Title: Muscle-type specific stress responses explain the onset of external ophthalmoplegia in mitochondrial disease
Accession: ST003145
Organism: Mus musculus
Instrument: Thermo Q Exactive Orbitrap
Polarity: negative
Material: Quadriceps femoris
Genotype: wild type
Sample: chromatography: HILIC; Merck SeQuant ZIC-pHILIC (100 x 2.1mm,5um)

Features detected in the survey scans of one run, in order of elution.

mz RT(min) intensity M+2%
100.041 6.79 3.6e5 -
122.976 6.79 2.7e5 -
143.046 6.81 1.4e6 -
204.913 6.81 1.2e6 -
144.030 6.81 2.4e5 -
126.020 6.85 2.1e5 -
100.986 6.87 5.1e6 -
135.066 6.87 3.2e5 -
289.140 6.87 2.6e5 -
178.072 6.89 1.5e6 -
116.036 6.89 2.8e5 -
146.046 6.91 7.3e6 -
118.958 6.91 2.6e5 -
90.028 6.93 2.9e6 -
116.072 6.93 1.4e6 -
160.949 6.95 1.2e6 -
72.970 6.95 2.8e5 -
60.980 6.97 8.0e6 -
384.153 6.97 3.8e5 -
119.035 7.01 9.7e5 -
126.987 7.01 4.0e5 -
200.942 7.01 3.1e5 -
148.044 7.03 7.9e6 -
124.991 7.03 5.0e6 -
101.025 7.03 4.0e5 -
139.976 7.04 1.7e6 -
209.024 7.04 5.2e5 -
233.078 7.04 4.0e5 -
60.988 7.06 1.2e6 -
307.066 7.06 3.6e5 -
329.048 7.08 5.8e5 -
349.019 7.08 3.8e5 -
268.070 7.10 5.8e5 -
290.059 7.10 2.8e5 -
306.033 7.10 2.8e5 -
162.077 7.10 2.6e5 -
136.028 7.10 2.5e5 -
535.154 7.12 3.2e6 -
351.056 7.12 1.6e6 -
557.137 7.12 1.1e6 -
